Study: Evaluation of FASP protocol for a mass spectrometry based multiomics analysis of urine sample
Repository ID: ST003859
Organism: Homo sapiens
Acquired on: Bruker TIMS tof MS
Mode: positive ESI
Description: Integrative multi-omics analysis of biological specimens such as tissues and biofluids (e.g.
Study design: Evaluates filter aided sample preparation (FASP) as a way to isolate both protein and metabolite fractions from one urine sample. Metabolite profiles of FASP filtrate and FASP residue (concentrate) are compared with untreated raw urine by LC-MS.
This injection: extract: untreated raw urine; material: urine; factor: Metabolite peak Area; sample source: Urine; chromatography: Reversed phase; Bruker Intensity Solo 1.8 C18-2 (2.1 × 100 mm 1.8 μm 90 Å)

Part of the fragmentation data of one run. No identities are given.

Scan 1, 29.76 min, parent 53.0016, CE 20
ProductMz	relative abundance
47.695	100

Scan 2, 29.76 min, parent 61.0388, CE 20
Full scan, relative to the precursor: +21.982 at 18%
ProductMz	relative abundance
45.667	100
46.914	100

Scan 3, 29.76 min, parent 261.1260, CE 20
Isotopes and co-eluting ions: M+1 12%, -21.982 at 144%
ProductMz	relative abundance
59.048	100
57.934	80
261.126	78
119.083	43
121.946	18
151.808	18
201.846	18
206.059	18
238.922	18

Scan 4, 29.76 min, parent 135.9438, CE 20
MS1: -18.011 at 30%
ProductMz	relative abundance
55.936	100
40.333	29
50.008	29
77.521	29
86.187	29
107.121	29

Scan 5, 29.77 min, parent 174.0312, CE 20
ProductMz	relative abundance
56.941	100
40.763	43
49.482	43
53.893	43
54.189	43
89.730	43
167.632	43

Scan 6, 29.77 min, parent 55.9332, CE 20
ProductMz	relative abundance
44.942	100
55.933	100

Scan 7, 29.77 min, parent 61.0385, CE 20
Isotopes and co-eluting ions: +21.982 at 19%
ProductMz	relative abundance
50.407	100

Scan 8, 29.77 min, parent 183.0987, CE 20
ProductMz	relative abundance
66.888	100
119.985	100
146.181	100
168.070	100

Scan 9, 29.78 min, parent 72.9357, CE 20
ProductMz	relative abundance
55.932	100
55.955	21
44.990	15
68.980	15
70.144	15
70.619	15

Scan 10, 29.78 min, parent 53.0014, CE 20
ProductMz	relative abundance
41.633	100

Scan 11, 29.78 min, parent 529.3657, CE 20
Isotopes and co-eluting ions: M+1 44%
ProductMz	relative abundance
136.058	100
247.199	88
149.130	75
45.032	68
403.234	61
452.798	58
278.988	51
446.444	30
40.918	16
98.083	16

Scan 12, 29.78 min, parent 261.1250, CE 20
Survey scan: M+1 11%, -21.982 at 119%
ProductMz	relative abundance
173.977	100
261.125	92
49.032	19
52.974	19
78.939	19
119.160	19
186.222	19
191.792	19
202.056	19
216.078	19

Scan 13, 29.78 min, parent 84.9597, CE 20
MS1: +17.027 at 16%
ProductMz	relative abundance
42.999	100
58.993	22
67.559	22
73.428	22
83.434	22

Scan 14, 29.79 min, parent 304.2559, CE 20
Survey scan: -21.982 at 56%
ProductMz	relative abundance
122.946	100
57.068	87
183.975	51
55.934	48
76.031	14
105.956	14
160.209	14
272.995	14
281.160	14
292.994	14

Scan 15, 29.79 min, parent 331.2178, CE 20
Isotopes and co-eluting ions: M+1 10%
ProductMz	relative abundance
331.219	100
182.904	77
55.933	69
168.923	69
58.070	64
202.971	57
132.903	53
313.268	47
57.070	45
258.931	43

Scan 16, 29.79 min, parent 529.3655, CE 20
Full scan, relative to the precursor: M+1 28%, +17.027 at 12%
ProductMz	relative abundance
89.058	100
456.085	84
292.233	52
389.806	32
261.917	16
88.987	15
136.887	15
141.157	15
146.099	15
162.898	15

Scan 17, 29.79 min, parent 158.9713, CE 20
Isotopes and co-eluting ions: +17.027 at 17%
ProductMz	relative abundance
56.941	100
55.945	53
70.956	37
57.926	13
84.957	13
109.003	13
112.043	13
113.126	13
115.896	13

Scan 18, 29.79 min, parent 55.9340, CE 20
ProductMz	relative abundance
55.933	100
40.526	11
45.848	11
47.207	11

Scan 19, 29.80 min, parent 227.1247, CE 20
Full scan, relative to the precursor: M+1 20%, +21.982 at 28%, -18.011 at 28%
ProductMz	relative abundance
65.021	100
94.093	100
100.855	100
106.994	100
146.973	100
148.036	100
148.174	100
179.813	100
211.974	100
224.057	100

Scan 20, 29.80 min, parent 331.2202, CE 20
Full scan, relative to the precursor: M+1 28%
ProductMz	relative abundance
331.222	100
169.943	69
231.000	56
95.087	54
150.912	49
166.935	49
69.068	43
188.929	40
194.968	35
270.004	31

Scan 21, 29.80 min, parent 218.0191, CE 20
ProductMz	relative abundance
56.939	100
114.984	81
158.956	55
118.940	50
55.932	49
74.951	44
148.986	36
136.948	16
64.119	11
68.371	11

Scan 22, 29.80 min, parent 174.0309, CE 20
ProductMz	relative abundance
44.990	100
49.041	20
77.890	20
93.069	20
101.945	20
117.036	20
156.114	20
160.162	20

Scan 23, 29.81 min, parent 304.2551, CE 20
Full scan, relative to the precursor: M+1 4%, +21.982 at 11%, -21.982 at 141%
ProductMz	relative abundance
263.028	100
132.968	69
202.952	29
110.086	18
255.119	18

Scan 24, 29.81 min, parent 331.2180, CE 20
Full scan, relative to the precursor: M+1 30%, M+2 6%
ProductMz	relative abundance
80.063	100
331.220	99
59.048	87
174.029	84
149.904	77
55.979	76
61.039	70
112.970	67
209.961	66
81.067	34

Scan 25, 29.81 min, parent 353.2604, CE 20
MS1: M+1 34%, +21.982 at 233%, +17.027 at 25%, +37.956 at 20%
ProductMz	relative abundance
67.053	100
45.032	86
157.962	74
274.957	61
213.012	53
211.092	42
51.074	16
113.007	16
156.806	16
181.974	16

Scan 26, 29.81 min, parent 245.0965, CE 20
ProductMz	relative abundance
40.008	100
57.060	100
61.058	100
86.303	100
123.352	100
129.459	100
143.343	100
164.648	100
175.136	100
191.057	100

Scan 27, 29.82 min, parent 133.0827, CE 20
ProductMz	relative abundance
78.995	100
51.015	11
96.842	11
98.745	11
111.581	11

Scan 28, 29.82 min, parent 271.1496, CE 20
ProductMz	relative abundance
149.920	100
70.959	92
201.922	82
227.947	66
162.083	55
157.097	47
51.903	24
94.090	24
136.021	24
145.174	24

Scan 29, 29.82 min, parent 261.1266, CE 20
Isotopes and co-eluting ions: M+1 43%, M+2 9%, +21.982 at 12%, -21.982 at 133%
ProductMz	relative abundance
45.052	100
73.028	99
115.051	96
261.127	59
59.936	13
90.031	13
146.811	13
149.939	13
174.006	13
200.184	13

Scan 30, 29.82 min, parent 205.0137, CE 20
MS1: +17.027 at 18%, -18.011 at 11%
ProductMz	relative abundance
56.942	100
57.032	75
84.958	68
82.016	15

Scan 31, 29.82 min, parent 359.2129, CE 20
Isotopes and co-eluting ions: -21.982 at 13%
ProductMz	relative abundance
159.010	100
304.942	70
47.046	24
71.077	24
80.913	24
124.074	24
126.090	24
261.018	24
283.879	24

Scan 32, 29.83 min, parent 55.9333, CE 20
ProductMz	relative abundance
55.936	100
41.065	15
46.384	15
46.529	15
50.729	15
51.009	15
51.531	15

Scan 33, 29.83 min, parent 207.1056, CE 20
ProductMz	relative abundance
133.901	100
74.953	29
48.261	16
73.762	16
81.697	16
115.289	16
183.849	16
191.305	16

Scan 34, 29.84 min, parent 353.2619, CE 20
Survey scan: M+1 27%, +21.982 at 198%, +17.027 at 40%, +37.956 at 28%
ProductMz	relative abundance
57.067	100
227.934	81
210.927	31
143.979	28
146.113	28
153.112	28
159.891	28
196.937	28
227.279	28
257.273	28

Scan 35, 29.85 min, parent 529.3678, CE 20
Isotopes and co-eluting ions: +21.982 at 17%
ProductMz	relative abundance
387.840	100
45.032	65
404.229	63
167.102	61
427.887	35
126.953	17
176.119	17
220.997	17
223.095	17
275.014	17

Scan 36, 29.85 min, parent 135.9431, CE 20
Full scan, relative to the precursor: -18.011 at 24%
ProductMz	relative abundance
53.868	100
54.161	100
56.659	100
81.087	100
86.880	100
95.268	100

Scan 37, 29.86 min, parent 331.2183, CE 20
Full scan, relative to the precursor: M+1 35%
ProductMz	relative abundance
59.046	100
331.219	64
160.126	63
55.933	53
71.084	47
112.967	42
192.939	29
62.969	11
70.092	11
82.072	11

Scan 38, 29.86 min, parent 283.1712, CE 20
ProductMz	relative abundance
45.034	100
41.038	63
167.140	57
69.069	46
59.048	24
58.374	8
80.838	8
94.872	8
114.469	8
143.245	8

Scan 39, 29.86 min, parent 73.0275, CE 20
ProductMz	relative abundance
56.042	100
41.453	43
41.803	43
46.953	43

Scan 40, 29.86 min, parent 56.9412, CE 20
ProductMz	relative abundance
41.885	100
45.288	100

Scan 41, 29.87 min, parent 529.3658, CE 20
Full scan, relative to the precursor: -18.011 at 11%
ProductMz	relative abundance
45.033	100
365.806	15
223.041	11
40.979	7
79.880	7
93.907	7
156.849	7
196.853	7
221.128	7
223.923	7

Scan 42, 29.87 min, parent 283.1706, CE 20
ProductMz	relative abundance
137.130	100
266.211	72
45.033	71
162.056	60
69.069	57
41.037	20
43.040	14
54.080	14
57.295	14
63.529	14

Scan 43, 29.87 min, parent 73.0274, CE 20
ProductMz	relative abundance
55.932	100
43.626	41
45.322	41
51.962	41
58.552	41
58.771	41
66.913	41

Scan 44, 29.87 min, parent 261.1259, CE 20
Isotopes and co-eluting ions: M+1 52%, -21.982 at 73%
ProductMz	relative abundance
140.957	100
83.084	91
55.933	61
236.874	61
205.813	16
207.218	16
217.033	16
229.122	16
247.060	16

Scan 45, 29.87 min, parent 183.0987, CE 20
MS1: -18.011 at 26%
ProductMz	relative abundance
46.037	100
56.065	15
56.941	15
74.076	15
112.967	15
149.155	15
170.890	15
177.201	15

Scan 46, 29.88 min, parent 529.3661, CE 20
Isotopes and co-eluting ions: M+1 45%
ProductMz	relative abundance
425.786	100
45.033	98
291.242	98
307.189	91
292.231	89
238.132	26
67.013	20
68.889	20
69.004	20
126.896	20

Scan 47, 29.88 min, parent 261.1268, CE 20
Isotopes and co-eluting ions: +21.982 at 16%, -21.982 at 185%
ProductMz	relative abundance
58.073	100
169.076	69
205.157	37
97.056	17
172.153	17
207.866	17
242.820	17

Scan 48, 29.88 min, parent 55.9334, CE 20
ProductMz	relative abundance
55.933	100
51.181	67
42.373	60

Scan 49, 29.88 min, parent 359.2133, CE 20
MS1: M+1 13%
ProductMz	relative abundance
311.912	100
87.964	90
116.998	90
176.119	90
197.803	90
214.169	90
244.862	90
299.886	90
306.135	90

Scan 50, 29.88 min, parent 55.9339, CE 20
ProductMz	relative abundance
55.936	100

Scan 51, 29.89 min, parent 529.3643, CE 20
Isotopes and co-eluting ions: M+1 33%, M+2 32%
ProductMz	relative abundance
147.075	100
359.187	98
403.267	56
379.216	18
72.944	16
76.026	16
170.179	16
194.203	16
246.754	16
254.773	16

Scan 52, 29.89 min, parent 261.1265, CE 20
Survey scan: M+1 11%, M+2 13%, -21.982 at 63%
ProductMz	relative abundance
261.126	100
55.933	39
113.938	32
218.030	26
56.941	7
75.906	6

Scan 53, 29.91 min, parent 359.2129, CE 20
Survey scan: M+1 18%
ProductMz	relative abundance
61.038	100
253.948	53
64.942	10
180.852	10
201.784	10
230.051	10
280.125	10
292.257	10
347.361	10
354.137	10

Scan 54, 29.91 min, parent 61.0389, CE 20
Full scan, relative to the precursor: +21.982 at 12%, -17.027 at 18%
ProductMz	relative abundance
44.896	100
50.585	100

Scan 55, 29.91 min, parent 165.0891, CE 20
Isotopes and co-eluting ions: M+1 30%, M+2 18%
ProductMz	relative abundance
40.583	100
46.343	100
49.815	100
50.030	100
96.821	100
108.050	100
142.720	100

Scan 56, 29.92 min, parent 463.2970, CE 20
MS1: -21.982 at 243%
ProductMz	relative abundance
174.097	100
385.823	71
208.869	24
52.946	21
58.031	21
109.993	21
126.009	21
135.172	21
136.957	21
148.882	21

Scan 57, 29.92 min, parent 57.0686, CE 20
ProductMz	relative abundance
43.017	100
45.744	16
52.353	16
53.120	16

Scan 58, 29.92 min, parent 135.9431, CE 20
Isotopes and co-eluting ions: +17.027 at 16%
ProductMz	relative abundance
72.935	100
42.034	75
44.065	14
54.052	14
100.058	14

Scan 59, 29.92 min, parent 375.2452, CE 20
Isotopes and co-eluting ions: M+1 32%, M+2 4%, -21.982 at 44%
ProductMz	relative abundance
375.244	100
44.956	5
79.979	5
121.047	5
154.895	5
250.029	5
256.950	5
258.262	5
268.943	5
293.907	5

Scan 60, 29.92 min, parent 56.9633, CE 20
ProductMz	relative abundance
49.564	100
50.361	100
53.389	100
54.478	100
